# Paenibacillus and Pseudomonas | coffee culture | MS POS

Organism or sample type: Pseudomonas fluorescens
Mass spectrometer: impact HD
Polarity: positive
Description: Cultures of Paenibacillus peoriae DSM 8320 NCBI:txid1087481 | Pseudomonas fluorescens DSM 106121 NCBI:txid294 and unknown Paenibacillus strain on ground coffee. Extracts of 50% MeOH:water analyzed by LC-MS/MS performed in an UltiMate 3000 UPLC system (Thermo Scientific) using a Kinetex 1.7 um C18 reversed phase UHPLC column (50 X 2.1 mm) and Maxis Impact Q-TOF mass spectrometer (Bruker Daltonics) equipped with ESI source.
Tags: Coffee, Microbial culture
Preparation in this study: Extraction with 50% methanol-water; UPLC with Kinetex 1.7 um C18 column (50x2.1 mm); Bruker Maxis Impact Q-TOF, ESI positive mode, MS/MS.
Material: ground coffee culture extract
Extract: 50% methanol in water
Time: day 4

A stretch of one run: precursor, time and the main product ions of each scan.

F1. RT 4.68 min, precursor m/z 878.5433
m/z,rel_int [%]
195.062,1
311.215,1
320.145,1
321.149,1
424.308,1
425.311,1
731.471,7
732.473,2
733.480,1
876.516,1
878.546,100

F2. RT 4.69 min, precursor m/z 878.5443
m/z,rel_int [%]
86.049,1
195.058,1
311.215,2
312.221,1
320.145,1
424.306,1
425.309,1
455.223,1
559.380,1
731.471,8
732.476,3
733.471,1
876.529,2
878.544,100

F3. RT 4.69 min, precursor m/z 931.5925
m/z,rel_int [%]
86.048,2
155.046,2
182.086,1
195.058,1
223.082,1
280.106,1
295.183,2
296.187,1
297.200,1
302.132,2
325.197,6
326.200,3
377.170,11
378.172,5
379.176,1
394.258,1
438.290,5
439.291,3
478.309,1
490.263,1
491.261,1
496.312,1
551.382,1
552.391,1
576.385,1
577.372,1
595.392,1
665.424,1
666.429,2
689.426,1
818.510,3
819.508,2
927.562,5
928.565,8
929.569,5
931.593,100

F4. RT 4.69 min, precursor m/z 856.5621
m/z,rel_int [%]
86.047,13
155.046,7
198.120,6
227.151,6
309.200,2
311.217,100
312.220,15
319.161,3
320.145,45
321.148,9
340.244,2
396.311,4
424.309,82
425.310,16
426.315,3
433.238,6
537.397,19
538.402,7

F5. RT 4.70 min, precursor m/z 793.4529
m/z,rel_int [%]
86.048,1
195.059,1
249.139,1
320.146,2
321.144,1
337.264,1
342.127,1
446.296,1
568.308,1
628.370,1
646.380,18
647.382,6
648.386,1
791.473,2
793.453,100

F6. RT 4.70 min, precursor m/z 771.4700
m/z,rel_int [%]
70.012,4
86.048,11
155.046,16
166.052,2
223.082,5
311.216,2
320.144,100
321.147,20
322.148,4
339.214,18
340.217,5
433.235,5
452.305,6

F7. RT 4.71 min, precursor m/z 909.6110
m/z,rel_int [%]
86.049,12
154.086,12
182.088,55
183.087,10
196.068,13
245.165,8
267.189,9
281.169,11
295.184,74
296.188,16
309.165,17
320.147,15
366.258,10
394.259,79
395.262,12
438.289,8
477.302,78
478.302,27
479.316,10
479.347,8
491.280,23
492.283,21
495.311,53
496.319,13
576.375,100
577.377,42
590.358,9
591.369,22
592.372,8
594.386,35
595.391,16
665.426,96
666.427,23
778.511,19
892.525,22
907.522,9

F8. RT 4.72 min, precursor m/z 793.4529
m/z,rel_int [%]
86.048,1
136.036,1
163.006,1
182.086,1
195.058,2
247.156,1
249.137,1
275.156,2
277.171,1
317.169,1
320.144,2
321.147,1
322.150,1
337.257,2
342.129,1
360.215,1
363.217,1
378.225,1
394.214,1
405.198,1
437.189,1
459.286,1
474.246,1
475.283,1
548.343,1
568.301,1
628.379,1
646.380,26
647.387,6
648.385,2
749.455,1
790.335,1
790.423,1
790.484,1
791.474,5
793.454,100

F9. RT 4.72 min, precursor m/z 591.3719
m/z,rel_int [%]
195.059,4
234.089,1
252.098,2
267.148,3
292.206,1
319.186,2
347.179,1
365.193,17
366.195,4
380.238,2
432.275,4
433.280,1
460.272,1
477.294,1
478.282,52
479.286,13
480.288,2
589.359,2
591.373,100

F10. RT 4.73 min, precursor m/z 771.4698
m/z,rel_int [%]
70.011,4
86.047,14
155.047,19
166.055,3
173.059,2
195.058,4
274.136,2
279.148,2
311.215,4
313.255,3
319.165,3
320.145,100
321.148,14
322.148,3
339.214,22
340.218,6
360.181,2
392.242,3
433.238,4
452.303,6
768.303,2
768.411,2
768.457,3
769.383,3
769.436,2

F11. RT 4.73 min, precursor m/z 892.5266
m/z,rel_int [%]
295.184,1
320.145,2
321.146,1
325.192,1
326.202,1
438.289,1
439.293,1
477.303,1
745.453,6
746.455,3
747.461,1
892.526,100

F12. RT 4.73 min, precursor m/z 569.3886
m/z,rel_int [%]
69.016,4
70.011,5
86.048,100
87.049,8
95.998,9
98.930,4
132.062,5
149.061,4
184.104,18
185.107,4
195.058,58
196.064,6
199.152,5
227.148,6
245.162,44
246.171,5
275.162,4
281.167,4
292.207,4
293.174,5
295.158,5
297.201,9
304.204,5
313.258,20
325.198,30
326.202,9
327.690,4
389.163,4
412.165,4
432.230,8
438.284,6
507.183,4
539.295,4
566.286,5
567.241,9
567.291,9

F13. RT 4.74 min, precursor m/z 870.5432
m/z,rel_int [%]
86.048,20
155.047,13
223.083,2
297.200,8
302.134,3
319.160,12
320.145,87
321.147,15
322.150,2
325.197,79
326.200,14
327.202,2
410.293,5
433.237,9
434.240,2
438.289,100
439.292,24
440.295,4
551.379,23
552.381,7

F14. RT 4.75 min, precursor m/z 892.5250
m/z,rel_int [%]
320.143,1
321.147,1
325.195,1
326.199,1
438.288,1
439.292,1
745.453,8
746.454,3
747.459,1
892.525,100

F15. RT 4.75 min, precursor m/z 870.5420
m/z,rel_int [%]
70.012,3
86.048,22
155.047,12
223.083,3
297.199,10
319.160,5
320.144,100
321.148,17
325.197,85
326.201,17
327.202,2
410.293,5
433.236,10
434.240,3
438.289,97
439.292,23
440.295,4
551.378,22
552.380,7

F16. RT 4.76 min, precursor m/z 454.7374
m/z,rel_int [%]
120.039,43
121.042,3
194.090,3
195.059,3
290.157,3
329.682,6
330.183,4
332.178,7
332.678,2
349.173,3
352.687,45
353.187,18
353.684,5
358.194,12
358.696,6
372.191,3
380.703,3
381.199,100
381.702,42
382.204,11
382.705,2
398.178,2
431.731,3
437.201,3
452.179,2
454.738,42

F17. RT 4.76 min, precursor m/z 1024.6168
m/z,rel_int [%]
184.043,1
388.212,1
389.212,1
477.302,1
487.285,1
542.316,1
571.330,1
588.338,1
589.346,1
590.351,1
669.399,1
670.399,2
671.407,1
688.414,1
758.450,1
759.450,1
760.458,1
778.524,1
872.546,1
892.520,1
893.529,1
911.529,2
912.535,1
1022.588,1
1024.617,100

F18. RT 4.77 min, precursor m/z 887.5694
m/z,rel_int [%]
86.048,16
155.048,7
223.082,2
297.200,5
319.162,2
320.145,97
321.148,20
322.150,2
325.197,58
326.201,11
410.289,4
433.236,10
434.237,3
438.289,100
439.290,21
440.294,4
551.378,32
552.380,12
553.382,3
573.358,2
589.363,2
591.371,5
745.452,40
746.455,9
884.502,5

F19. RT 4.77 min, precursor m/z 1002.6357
m/z,rel_int [%]
178.055,21
184.043,8
201.097,6
272.140,11
275.119,32
282.163,6
360.214,12
371.215,7
385.234,7
388.212,69
389.215,16
438.287,6
459.289,15
477.305,7
487.286,74
488.290,21
542.320,6
570.328,87
571.330,30
572.335,6
588.337,47
589.344,14
590.347,6
669.400,100
670.402,42
671.410,9
687.412,37
688.417,14
758.450,92
759.454,37
760.457,10
871.540,18
872.538,9
914.510,7
999.571,7
1000.593,11

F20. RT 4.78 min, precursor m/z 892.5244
m/z,rel_int [%]
235.120,1
319.159,1
320.147,2
321.150,1
325.196,1
326.198,1
352.246,1
438.288,1
439.291,1
465.337,1
745.451,8
746.456,3
747.454,1
892.525,100

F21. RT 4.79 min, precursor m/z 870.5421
m/z,rel_int [%]
70.013,3
86.048,23
155.046,11
223.083,4
297.199,9
319.160,3
320.145,100
321.148,15
322.151,2
325.197,84
326.200,16
327.201,3
410.294,4
433.235,10
438.288,92
439.291,23
440.295,4
551.377,18
552.381,6

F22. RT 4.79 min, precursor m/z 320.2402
m/z,rel_int [%]
104.948,5
121.059,6
124.071,4
198.034,4
208.143,13
209.136,8
217.058,5
222.069,4
272.192,3
294.054,3
305.106,4
320.239,100

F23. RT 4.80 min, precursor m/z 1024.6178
m/z,rel_int [%]
182.087,2
184.040,2
195.059,1
295.185,2
320.143,2
320.241,1
388.215,1
394.258,2
395.260,1
438.285,2
476.204,2
477.303,4
478.304,1
542.325,1
571.322,1
576.376,4
577.377,1
589.342,1
594.386,1
647.402,1
665.423,3
666.432,2
670.397,1
671.410,1
689.409,1
759.453,2
760.451,1
760.504,1
778.518,2
872.542,1
911.535,3
912.533,2
1020.561,1
1021.559,4
1022.578,3
1024.616,100

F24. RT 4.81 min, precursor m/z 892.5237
m/z,rel_int [%]
70.013,1
86.048,1
155.046,2
184.043,1
195.060,1
235.120,11
236.126,1
320.144,15
321.148,4
325.196,1
326.199,1
348.214,9
349.217,2
352.247,1
433.237,2
433.310,1
438.292,1
439.294,2
461.306,10
462.308,3
477.301,1
574.396,3
575.397,1
745.450,8
746.453,3
747.463,1
889.492,1
890.544,1
892.525,100

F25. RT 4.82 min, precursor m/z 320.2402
m/z,rel_int [%]
93.022,5
179.054,4
208.141,17
209.142,8
217.023,5
219.086,4
237.097,5
248.088,5
290.097,6
318.226,6
320.240,100

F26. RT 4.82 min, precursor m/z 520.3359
m/z,rel_int [%]
86.048,4
104.063,14
124.960,6
184.043,100
185.047,6
258.087,2
337.259,2
502.325,3
520.336,14

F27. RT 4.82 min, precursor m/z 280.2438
m/z,rel_int [%]
67.001,19
79.005,15
81.020,100
83.036,38
86.048,19
91.006,31
93.023,28
95.039,85
97.018,23
97.055,28
100.029,11
104.062,12
105.025,30
107.041,19
109.058,59
114.048,27
117.027,12
118.880,11
119.044,28
121.060,27
123.077,22
131.044,15
133.062,37
135.078,13
136.895,15
147.078,16
149.095,15
151.076,24
151.115,13
161.101,19
163.113,13
166.029,13
180.926,12
184.041,16
198.940,15
245.204,22

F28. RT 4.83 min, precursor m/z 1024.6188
m/z,rel_int [%]
154.089,2
155.045,3
184.044,2
195.059,2
295.186,9
320.143,4
325.194,2
394.259,5
412.234,2
438.286,6
461.298,2
477.299,10
483.239,4
520.335,11
521.339,3
542.317,10
543.327,5
576.371,10
577.375,6
589.335,2
591.369,2
647.416,2
648.418,2
665.429,6
670.393,2
731.444,2
760.517,3
778.513,4
779.512,2
911.522,2
1020.545,8
1020.609,5
1021.555,9
1022.560,7
1022.621,5
1024.616,100

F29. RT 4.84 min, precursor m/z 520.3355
m/z,rel_int [%]
86.048,5
104.062,21
124.959,6
184.043,100
185.046,6
258.089,3
337.258,3
502.325,3
520.336,12

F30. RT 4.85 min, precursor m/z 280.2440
m/z,rel_int [%]
66.999,23
69.017,25
79.004,33
81.020,100
83.001,10
83.036,37
91.007,30
93.022,38
95.039,89
96.042,18
97.019,12
97.056,24
98.051,9
100.029,23
105.026,30
107.042,53
109.022,9
109.058,56
114.049,10
119.044,56
121.060,18
123.076,45
126.051,13
128.071,10
133.062,50
135.077,16
137.058,10
137.093,9
147.080,23
148.083,9
151.078,18
161.096,13
184.043,12
245.204,16
263.220,13
264.218,9

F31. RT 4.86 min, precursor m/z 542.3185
m/z,rel_int [%]
86.046,6
104.062,26
105.064,4
107.043,2
146.945,27
195.059,13
320.238,10
337.258,18
338.261,6
359.240,3
483.244,100
484.249,32
485.251,3
539.295,3
540.211,2
540.266,2
542.320,20

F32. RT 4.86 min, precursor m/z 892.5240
m/z,rel_int [%]
86.048,1
155.047,1
182.087,1
195.057,2
223.084,1
235.117,3
293.171,1
295.182,1
320.144,9
320.242,1
321.151,1
323.217,2
325.196,1
326.196,1
348.213,4
349.213,1
351.214,4
433.240,2
438.283,1
439.289,2
461.307,4
462.291,1
464.302,3
465.308,1
475.285,1
477.304,2
478.314,1
542.323,1
574.399,1
576.379,1
595.283,1
745.452,8
746.450,3
890.489,1
890.563,1
892.522,100

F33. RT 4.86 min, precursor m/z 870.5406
m/z,rel_int [%]
86.048,19
87.053,3
155.047,11
195.058,4
223.086,3
297.201,11
302.143,2
319.159,2
320.144,100
320.239,3
321.148,19
322.148,3
325.197,83
326.201,11
410.297,2
411.296,3
433.235,8
434.245,3
438.289,100
439.292,21
440.292,4
551.373,19
552.385,7
867.357,2
867.555,3
868.469,2

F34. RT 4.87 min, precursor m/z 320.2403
m/z,rel_int [%]
80.983,2
84.032,2
95.003,4
98.928,2
119.043,2
131.035,2
156.955,2
188.040,2
188.979,2
194.113,4
209.136,58
210.137,3
318.223,10
320.240,100

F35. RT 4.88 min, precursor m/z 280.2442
m/z,rel_int [%]
67.001,16
69.017,10
79.004,18
81.020,68
83.036,16
84.033,7
86.012,10
91.006,23
93.022,26
95.001,6
95.039,100
97.055,19
100.030,8
105.025,30
107.042,25
109.057,44
111.036,8
114.050,13
119.044,34
121.061,19
123.040,10
123.076,17
125.057,11
133.063,31
135.079,15
137.058,14
137.095,6
147.080,20
149.095,7
151.113,7
161.098,10
163.115,10
175.118,9
219.183,8
245.203,15
263.216,8

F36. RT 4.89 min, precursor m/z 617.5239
m/z,rel_int [%]
318.225,23
319.225,4
320.240,100
321.243,21
540.003,5

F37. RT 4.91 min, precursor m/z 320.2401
m/z,rel_int [%]
84.032,4
95.001,3
95.998,4
107.042,6
110.017,3
112.033,6
135.044,3
138.042,3
183.084,4
194.110,6
209.137,83
210.140,6
240.043,3
252.103,4
272.183,4
295.334,3
318.176,5
318.224,49
320.240,100

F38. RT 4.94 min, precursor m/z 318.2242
m/z,rel_int [%]
91.009,1
95.999,1
100.069,2
124.035,1
143.044,1
152.040,1
175.115,1
205.039,1
205.063,1
253.172,1
316.207,3
316.280,2
318.225,100

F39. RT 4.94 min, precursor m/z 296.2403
m/z,rel_int [%]
67.000,7
69.018,8
79.003,13
81.020,22
83.035,12
91.006,16
93.023,21
95.039,45
97.019,6
107.041,24
109.056,52
111.037,5
113.016,7
119.044,20
121.060,17
123.077,11
125.054,9
127.071,23
131.048,5
132.047,5
135.078,24
137.058,15
137.094,7
145.064,11
149.096,7
153.092,13
154.090,5
155.107,30
156.112,5
159.081,6
167.112,6
169.089,100
170.092,14
181.130,6
251.214,6
279.214,20

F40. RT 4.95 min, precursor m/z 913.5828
m/z,rel_int [%]
104.063,1
155.047,1
182.086,2
195.058,1
197.170,1
225.174,1
253.169,8
254.173,2
295.181,2
318.225,2
320.144,8
321.145,2
338.267,2
339.269,1
366.264,13
367.268,4
394.258,1
433.235,3
477.302,2
478.307,2
479.351,17
480.354,5
481.356,1
577.385,1
592.442,6
593.448,2
648.414,1
649.420,1
754.478,1
800.494,4
801.506,1
910.519,1
910.571,1
911.437,1
911.564,2
913.583,100
